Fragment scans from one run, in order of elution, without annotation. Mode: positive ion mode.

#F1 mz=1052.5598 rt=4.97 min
491.257 100
735.382 89
1052.560 69
736.385 40
326.176 30
492.260 27
806.420 25
227.106 23
570.300 18
887.479 17
562.310 16
471.230 16
807.424 12
245.132 11
217.137 10
737.388 10
318.186 10
534.315 9
415.240 9
316.170 9
788.409 9
888.483 9

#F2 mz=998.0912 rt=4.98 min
998.092 100
534.264 49
405.219 44
258.112 28
441.314 24
249.163 22
277.158 16
843.474 14
535.267 14
883.010 13
882.507 13
730.964 13
730.388 12
939.554 12
101.073 11
731.462 11
939.049 11
211.147 10
136.078 10
421.179 10
406.221 10
231.174 9

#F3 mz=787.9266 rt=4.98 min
397.250 100
298.180 96
227.106 67
496.320 66
475.229 56
199.111 55
583.332 43
326.176 40
787.928 32
296.201 31
197.132 27
398.254 24
497.322 22
171.115 22
369.255 20
249.131 18
455.272 18
584.336 17
299.183 15
169.136 15
468.326 14
476.232 14

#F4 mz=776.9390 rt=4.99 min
227.106 100
475.231 66
583.335 62
496.322 59
397.252 58
326.177 50
298.182 44
199.111 44
455.274 27
249.131 24
584.338 23
342.188 21
497.325 18
476.233 16
296.202 14
150.061 14
297.193 13
398.255 12
345.719 12
228.110 11
197.132 11
593.376 11

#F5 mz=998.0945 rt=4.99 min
998.092 100
534.265 53
405.220 53
245.118 41
258.113 34
441.315 28
249.163 25
583.335 22
277.160 19
843.478 17
211.148 16
882.508 15
730.390 14
231.173 14
535.268 13
883.012 13
101.074 13
730.964 13
827.444 13
136.077 12
406.223 12
421.179 12

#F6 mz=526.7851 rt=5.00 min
120.083 100
227.106 51
245.132 44
217.137 42
219.152 33
166.089 31
247.147 29
199.109 24
169.099 20
326.177 16
70.069 13
374.179 13
316.169 12
121.088 10
141.104 10
471.235 10
298.177 9
136.079 9
318.190 9
265.159 9
246.137 8
220.153 8

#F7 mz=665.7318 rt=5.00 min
227.106 100
136.079 77
217.137 62
583.334 61
245.128 60
86.099 60
326.177 56
183.151 54
70.068 49
199.110 48
622.040 47
101.074 44
199.148 44
120.082 43
351.211 42
231.174 41
342.187 37
646.898 37
258.113 36
647.399 36
455.273 35
211.147 35

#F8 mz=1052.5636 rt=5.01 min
491.258 100
735.383 66
1052.565 61
326.177 37
736.387 32
492.264 31
227.106 30
136.079 26
245.127 25
806.422 24
583.335 19
562.313 19
887.480 17
217.137 17
86.098 16
197.132 16
1032.622 15
292.136 15
638.356 15
570.302 14
120.083 14
296.202 14

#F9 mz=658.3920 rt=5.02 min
245.119 100
583.337 35
120.084 27
342.188 23
455.274 21
217.138 17
70.068 15
427.281 13
472.302 12
486.280 11
584.342 11
246.124 11
227.107 11
638.365 9
358.218 9
72.084 9
195.117 9
211.148 9
199.113 8
183.154 8
166.090 8
308.205 7

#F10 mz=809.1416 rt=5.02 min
245.119 100
583.336 50
566.343 37
455.275 28
453.257 20
342.187 19
584.340 18
246.122 16
638.365 15
296.203 12
340.167 12
602.352 11
472.299 10
120.084 10
332.201 9
567.349 9
226.123 9
537.316 9
197.132 8
217.140 8
538.350 7
169.136 7

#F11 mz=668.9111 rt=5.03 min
199.148 100
583.336 71
227.107 64
171.154 54
199.112 40
455.273 36
86.099 33
136.078 32
622.043 26
183.153 26
326.179 26
457.276 26
292.133 24
199.186 23
342.190 23
298.220 22
169.138 21
231.176 20
584.341 19
70.068 19
120.084 18
217.139 17

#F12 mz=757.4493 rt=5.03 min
227.107 100
646.900 62
199.112 48
120.083 44
647.403 42
491.261 37
217.138 32
326.179 31
231.175 28
245.133 26
549.994 25
265.161 23
86.100 22
549.656 21
166.090 21
519.321 19
70.068 18
632.908 18
226.123 18
335.206 16
647.906 16
355.169 16

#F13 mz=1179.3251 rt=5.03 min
245.119 100
583.336 46
827.451 19
584.342 13
246.121 13
455.276 10
828.446 9
326.210 9
342.187 8
838.449 7
555.343 7
355.169 6
1032.626 6
838.949 6
472.299 6
373.180 6
682.410 5
1151.719 5
730.965 5
427.277 5
638.368 5
197.135 4

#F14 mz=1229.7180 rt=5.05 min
730.970 100
1151.723 98
731.470 85
441.319 81
231.175 74
1151.981 74
681.924 60
1152.652 57
1152.729 57
1152.310 50
643.393 49
1151.656 48
1094.697 48
974.218 45
169.139 45
1011.920 43
731.972 42
530.305 42
682.426 40
86.099 38
1229.717 38
292.136 38

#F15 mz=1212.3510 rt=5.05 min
245.119 100
583.338 48
827.452 24
326.215 21
584.342 16
455.276 13
246.123 13
828.453 9
1032.635 9
355.169 8
373.181 7
888.492 6
472.304 6
887.989 6
1033.637 5
342.190 5
638.365 5
555.340 5
682.412 5
585.344 4
296.203 4
327.218 4

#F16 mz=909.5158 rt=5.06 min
245.120 100
583.338 48
455.275 22
827.452 19
342.188 19
296.205 15
217.138 15
340.170 15
584.339 15
235.149 15
246.122 14
136.080 14
638.366 14
120.084 11
197.134 11
409.254 10
828.452 10
427.278 10
86.100 8
308.205 8
537.316 8
263.145 8

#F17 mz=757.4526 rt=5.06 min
227.109 100
646.905 56
199.113 52
120.084 45
217.138 45
326.215 34
326.180 32
491.263 31
226.124 31
647.403 30
550.001 29
549.664 23
632.906 20
519.325 20
166.090 20
245.136 19
265.161 18
201.128 18
229.158 17
355.175 17
647.906 16
86.100 16

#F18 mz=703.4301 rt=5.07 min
136.079 100
227.180 90
292.135 90
231.175 87
199.185 83
86.099 70
647.352 54
421.181 49
181.101 34
258.113 33
183.153 28
169.138 26
518.309 26
390.247 25
534.267 21
405.221 21
211.150 21
648.357 21
197.132 18
407.274 17
70.068 16
293.139 15

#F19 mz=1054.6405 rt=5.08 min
1054.641 100
647.354 45
292.136 23
441.316 22
421.181 22
227.180 19
136.079 18
518.309 16
648.357 16
534.268 13
939.556 12
258.114 12
939.056 11
956.565 11
199.184 11
390.247 11
730.968 10
996.102 9
843.481 9
231.175 9
731.469 9
995.600 8

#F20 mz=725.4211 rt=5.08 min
326.214 100
229.159 52
340.168 41
327.217 20
453.255 17
337.231 16
226.122 16
136.079 15
213.163 14
299.141 13
365.225 12
281.133 10
185.170 9
609.351 9
312.171 9
217.138 8
425.257 8
212.108 7
245.133 7
183.153 6
341.171 6
86.099 6

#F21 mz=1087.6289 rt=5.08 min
326.214 100
327.217 19
229.159 15
340.169 7
453.257 5
924.524 4
778.461 3
925.025 3
984.576 3
864.477 3
328.219 2
620.356 2
365.226 2
609.352 2
985.579 2
925.525 2
226.123 2
425.260 2
376.231 2
230.162 2
136.079 1
312.173 1

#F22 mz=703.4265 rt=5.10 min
227.179 100
136.077 96
199.183 79
292.133 75
86.099 74
231.173 73
647.349 44
421.179 39
181.100 36
258.111 32
183.152 29
518.306 25
169.136 23
211.148 22
648.352 18
293.134 18
534.267 18
390.243 18
197.131 18
405.218 17
683.404 17
407.271 16

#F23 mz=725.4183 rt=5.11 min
326.212 100
229.157 51
340.165 33
327.215 18
365.224 14
213.164 14
226.123 13
337.230 12
217.135 12
136.077 11
453.252 11
299.135 10
609.353 10
281.125 10
86.099 10
185.167 9
245.132 8
212.106 7
376.227 7
341.169 7
155.083 7
312.168 7

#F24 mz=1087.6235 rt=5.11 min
326.212 100
327.215 22
229.158 14
340.165 8
453.251 6
778.458 4
925.019 4
226.122 3
984.570 3
924.517 3
620.348 3
864.472 3
328.218 3
376.227 2
365.224 2
312.172 2
609.348 2
736.906 2
136.076 2
425.261 2
925.522 2
217.138 2

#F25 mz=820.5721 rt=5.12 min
120.083 100
136.078 79
485.246 61
682.360 55
380.178 49
682.861 48
278.154 47
747.882 46
632.824 40
673.356 39
226.122 38
269.110 37
231.174 37
169.136 36
485.749 35
397.171 34
748.382 33
623.817 32
86.099 31
533.775 30
624.319 29
673.855 28

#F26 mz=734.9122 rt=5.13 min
227.106 100
326.174 41
491.257 37
199.110 34
265.158 21
663.407 19
166.089 15
416.253 15
120.082 14
228.108 12
70.068 11
245.131 11
635.410 11
298.180 10
217.135 10
492.259 10
253.170 10
706.450 9
602.835 8
136.077 8
603.337 8
416.756 8

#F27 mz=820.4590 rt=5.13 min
120.083 100
485.245 74
136.077 62
682.360 51
380.177 50
747.880 46
682.862 44
673.353 43
231.174 41
623.819 41
633.326 39
748.382 39
632.823 38
226.121 37
269.110 36
397.171 36
485.746 36
86.099 36
278.153 34
169.137 33
183.151 31
395.234 30

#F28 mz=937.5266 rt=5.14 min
583.332 100
475.228 73
227.105 65
326.175 37
638.359 36
838.442 35
455.271 34
342.185 32
245.118 32
584.335 29
296.200 27
838.945 26
197.131 24
199.110 24
537.309 19
308.200 18
781.902 18
340.165 18
476.230 18
249.130 17
908.499 16
169.135 15

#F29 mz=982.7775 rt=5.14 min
583.333 100
227.106 86
326.175 77
475.231 52
638.357 49
455.270 48
584.333 44
199.111 39
296.199 36
887.974 32
245.131 32
908.493 32
342.188 31
197.133 30
532.248 30
169.136 29
888.488 29
120.083 28
409.253 26
263.143 26
235.148 24
226.121 23

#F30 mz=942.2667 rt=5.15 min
583.332 100
475.229 95
227.106 73
838.445 52
326.175 51
838.945 48
455.271 42
638.358 38
584.334 36
342.186 31
249.130 30
839.447 29
296.201 28
781.902 27
199.110 26
782.402 25
197.131 24
537.311 23
476.231 23
340.167 22
409.251 21
169.136 20

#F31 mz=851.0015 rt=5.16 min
437.208 100
231.173 58
409.212 57
169.136 57
338.140 52
441.314 48
550.291 37
211.147 34
438.212 26
183.151 25
324.232 25
86.098 24
197.130 19
607.314 17
410.219 14
442.318 13
736.418 13
551.301 12
735.920 12
711.402 11
232.176 10
339.142 10

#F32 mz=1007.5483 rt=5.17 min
475.229 100
583.331 100
227.106 65
638.358 45
326.176 42
455.272 34
584.333 30
249.130 26
342.186 25
199.110 25
409.249 24
296.199 24
371.164 23
537.312 22
340.164 22
476.234 21
308.200 19
197.131 18
343.173 18
942.493 18
341.157 18
620.345 17

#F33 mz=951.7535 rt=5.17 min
340.167 100
226.123 67
261.127 59
453.251 58
838.950 54
408.198 46
781.903 46
782.401 45
951.754 44
120.082 43
136.079 43
838.442 42
227.106 41
612.320 41
709.707 39
555.777 38
710.040 36
839.443 35
233.130 34
638.356 31
556.279 31
217.138 29

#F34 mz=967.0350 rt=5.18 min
583.333 100
475.229 88
227.106 66
326.177 46
638.361 39
455.271 36
584.335 36
342.186 30
235.147 30
888.481 28
249.130 27
296.200 27
887.979 25
476.233 24
263.143 23
199.111 22
908.501 21
217.137 21
245.132 21
809.432 20
197.131 20
756.913 19

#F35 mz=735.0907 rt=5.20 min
583.333 100
227.106 51
455.272 43
150.060 40
342.186 40
584.338 30
249.130 29
199.111 29
475.229 28
326.176 23
472.299 21
638.360 20
424.753 19
211.147 19
245.132 18
308.203 17
427.280 16
486.275 16
120.082 15
523.824 14
217.137 13
733.434 13

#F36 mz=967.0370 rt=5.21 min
583.334 100
475.230 92
227.106 67
326.176 46
638.361 41
455.272 37
584.337 35
342.187 31
235.147 29
888.482 26
296.201 26
199.111 25
245.132 25
249.131 24
887.980 24
908.502 23
476.232 23
263.143 23
217.137 22
537.311 21
197.132 20
340.166 19

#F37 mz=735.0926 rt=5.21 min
583.333 100
227.106 61
455.272 45
150.061 41
342.187 40
584.335 36
249.131 34
475.230 32
199.111 30
472.300 24
638.361 23
326.177 22
245.133 22
427.277 18
211.147 17
217.137 17
486.279 17
733.435 16
183.152 16
523.828 16
120.083 15
424.753 15

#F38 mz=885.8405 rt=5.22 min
583.334 100
566.340 89
475.230 84
227.106 71
326.176 44
455.273 41
584.337 35
602.350 31
249.131 30
342.187 29
453.254 29
296.201 27
567.342 27
638.362 26
602.852 22
476.232 21
199.111 20
197.131 20
555.340 17
169.135 17
809.433 16
472.302 16

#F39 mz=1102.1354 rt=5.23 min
475.231 100
1057.557 39
583.334 39
227.107 36
326.177 34
1058.560 24
476.234 23
584.337 14
455.274 13
751.449 12
1046.642 10
603.292 10
342.188 9
1059.563 9
477.231 7
249.132 7
199.111 6
327.181 6
908.505 6
1047.643 6
638.361 6
472.300 5

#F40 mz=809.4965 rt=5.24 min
473.284 100
474.289 33
376.229 17
245.133 9
217.137 8
751.448 8
638.360 8
342.187 7
279.176 7
475.293 5
537.312 5
583.333 5
340.169 5
308.202 5
409.253 5
211.148 4
136.079 4
227.106 4
185.168 4
120.083 4
201.126 4
455.273 4

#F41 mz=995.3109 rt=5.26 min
583.335 100
475.232 99
227.107 66
326.178 45
638.363 43
584.338 37
455.274 36
213.164 32
945.028 31
342.188 29
944.527 28
296.202 27
908.506 26
249.131 25
476.234 25
620.352 21
197.133 21
537.314 20
340.168 20
199.112 20
136.079 20
185.167 19

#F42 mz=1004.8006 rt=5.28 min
213.164 100
136.078 76
185.168 64
340.168 53
475.233 45
583.333 44
227.108 41
638.363 36
217.137 34
376.232 32
326.177 27
245.133 27
710.047 26
296.204 24
453.256 22
308.202 22
945.030 21
700.374 21
226.122 19
409.253 19
455.272 19
945.528 19

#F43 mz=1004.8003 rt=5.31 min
213.163 100
136.079 99
583.335 79
227.108 63
185.168 61
326.179 57
638.366 54
120.083 54
197.132 53
245.130 50
340.166 50
217.139 49
475.231 48
453.253 41
169.137 41
455.274 39
584.343 34
308.202 28
199.111 26
296.203 26
86.100 25
376.229 25

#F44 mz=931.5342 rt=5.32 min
231.175 100
143.121 80
649.336 72
233.133 58
136.078 52
649.836 52
779.415 50
261.129 48
722.870 46
169.137 43
441.317 42
171.116 42
779.914 42
723.373 42
613.815 41
734.388 39
836.457 38
197.133 37
86.099 36
292.136 34
921.532 34
864.972 33

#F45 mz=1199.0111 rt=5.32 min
245.119 100
583.335 60
827.447 29
638.364 21
1032.629 20
584.338 18
344.189 17
828.448 15
455.275 13
1033.631 11
926.516 10
340.169 10
342.189 10
246.122 10
227.110 8
639.363 7
933.556 7
373.179 6
409.252 6
296.201 6
864.475 6
867.979 6

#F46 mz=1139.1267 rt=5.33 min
640.380 100
392.201 83
491.271 68
410.212 58
323.179 56
201.126 37
840.497 36
173.133 36
641.385 34
302.175 31
187.149 27
526.284 27
509.283 26
673.350 26
120.084 24
296.167 24
393.201 22
212.143 20
332.224 20
841.500 20
583.340 19
492.269 19

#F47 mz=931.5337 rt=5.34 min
245.118 100
231.175 79
649.336 72
143.121 71
233.133 54
136.079 52
169.137 49
649.837 47
779.413 41
722.871 39
583.337 39
261.128 39
197.133 38
421.180 35
734.388 34
779.912 34
441.316 34
723.376 34
171.116 34
86.099 32
835.956 31
613.813 30

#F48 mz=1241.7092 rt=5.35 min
583.336 100
475.231 90
245.119 75
584.340 44
864.467 44
638.366 38
441.316 36
227.107 34
1241.708 34
1131.097 34
1131.601 33
1057.561 33
1151.716 32
326.178 32
864.970 32
827.446 30
921.516 29
730.967 28
455.276 27
340.168 27
1032.634 27
1132.098 27

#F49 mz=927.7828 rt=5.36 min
245.118 100
583.335 54
340.170 31
455.272 26
136.078 25
231.175 23
649.335 22
638.363 21
827.447 21
86.099 21
120.082 20
226.124 20
453.256 19
584.338 18
169.137 18
342.188 18
233.132 17
143.121 17
197.134 17
70.068 16
649.840 16
292.134 15

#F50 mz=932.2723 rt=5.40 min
583.334 100
475.232 92
340.169 82
227.107 70
818.444 49
326.177 48
638.362 43
818.948 43
453.255 37
584.337 35
455.274 35
226.123 34
342.188 30
772.419 30
249.132 28
809.438 22
819.450 22
908.507 22
199.112 21
761.903 21
312.173 20
834.490 19

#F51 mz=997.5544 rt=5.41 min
475.232 100
227.108 64
583.338 58
326.178 47
340.171 41
453.256 38
365.227 36
638.366 31
584.339 30
342.188 29
281.132 28
476.233 26
455.276 26
343.175 23
394.216 21
249.134 21
933.559 21
199.113 20
409.254 20
609.356 19
299.143 19
337.232 18

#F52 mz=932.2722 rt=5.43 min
583.336 100
340.169 80
475.233 69
227.107 69
326.178 50
638.363 41
818.448 38
226.124 37
818.948 33
342.188 33
453.255 33
584.339 33
455.275 33
199.112 26
249.133 25
772.419 24
476.236 23
908.505 22
809.439 22
312.176 20
819.453 19
472.299 18

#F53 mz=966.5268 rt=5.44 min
340.169 100
475.230 98
227.107 72
453.255 54
235.149 53
583.335 51
365.228 48
245.134 48
217.138 46
226.124 46
326.177 43
263.144 43
609.352 41
136.079 36
337.231 33
871.492 32
455.273 31
249.132 31
710.047 30
199.112 27
360.200 27
342.187 26

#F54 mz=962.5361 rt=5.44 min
475.233 100
340.169 78
583.335 73
227.108 65
326.177 45
365.226 35
453.254 34
245.134 33
226.123 32
638.364 32
360.199 32
249.132 32
217.138 30
263.144 29
867.982 29
455.273 28
476.235 28
235.149 27
584.341 26
609.353 26
342.187 26
871.492 24

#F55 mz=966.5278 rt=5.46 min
340.170 100
475.232 94
227.108 73
583.336 61
453.255 54
326.178 48
365.226 48
245.133 46
235.149 46
263.145 45
217.138 42
226.123 41
337.230 35
136.080 35
609.350 34
360.200 32
709.717 30
871.491 29
476.236 28
455.270 28
638.364 27
710.054 26

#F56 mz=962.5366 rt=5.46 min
475.232 100
583.334 83
340.168 82
227.108 68
326.177 41
453.255 40
638.366 40
226.123 36
365.228 34
455.272 32
245.133 29
263.145 29
249.132 29
584.338 28
867.982 28
235.148 28
337.229 28
360.199 28
609.355 26
868.481 24
540.277 24
476.234 24

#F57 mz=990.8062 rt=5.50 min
475.232 100
583.336 78
227.107 70
340.168 67
326.179 54
453.256 40
638.365 38
213.164 32
620.356 31
584.339 31
455.274 30
249.131 27
984.569 26
924.522 26
476.236 26
342.186 25
136.078 24
226.124 24
199.113 23
376.231 23
296.203 23
925.025 22

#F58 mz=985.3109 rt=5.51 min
475.233 100
583.336 88
227.108 66
340.168 56
326.178 46
453.256 37
638.365 36
455.274 35
584.339 33
620.356 28
249.132 25
925.026 25
342.188 24
933.558 23
924.525 22
476.236 22
908.506 21
226.123 21
809.438 21
365.226 21
213.164 19
199.112 18

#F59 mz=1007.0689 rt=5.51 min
475.232 100
583.337 95
227.107 64
300.197 55
340.169 50
326.178 48
638.364 36
584.339 36
453.256 33
455.273 33
201.128 31
249.132 29
342.189 29
933.559 26
908.506 24
476.235 24
463.265 24
226.123 20
968.047 19
365.226 19
968.543 19
809.435 19

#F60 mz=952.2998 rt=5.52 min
457.276 100
583.337 100
227.107 77
340.168 77
326.177 58
453.256 43
638.362 42
187.148 42
584.342 41
226.122 37
455.273 34
365.223 33
342.188 31
120.084 30
933.559 30
867.982 28
245.133 28
908.499 28
263.144 27
809.440 25
70.068 24
454.252 24

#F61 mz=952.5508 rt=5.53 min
227.107 100
583.338 98
187.148 87
457.274 86
340.169 63
120.085 52
226.123 47
326.177 44
584.340 40
231.177 35
455.277 35
453.256 34
136.079 32
933.562 30
871.493 30
638.359 30
217.139 29
86.099 28
867.982 27
908.503 27
245.132 26
199.111 24

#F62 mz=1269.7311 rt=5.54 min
457.276 100
583.336 69
1039.606 36
227.107 34
326.177 33
638.365 28
1032.633 24
458.277 22
1040.604 19
455.274 18
584.340 18
585.339 16
1033.633 13
867.984 12
340.168 11
871.484 10
868.485 10
639.365 10
308.204 10
409.254 9
537.315 9
682.407 8

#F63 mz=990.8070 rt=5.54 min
583.336 100
340.169 85
475.231 71
227.107 69
213.164 61
326.177 60
453.258 53
455.272 41
457.276 39
226.123 37
620.359 36
245.133 32
984.574 31
638.361 31
376.232 31
342.188 30
136.078 30
584.344 29
296.203 28
908.505 27
185.168 27
217.138 26

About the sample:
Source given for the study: food metagenome
Acquired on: maXis
Sample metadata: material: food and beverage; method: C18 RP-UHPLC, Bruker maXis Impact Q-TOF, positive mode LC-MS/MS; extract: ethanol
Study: Global Foodomics dataset 3500
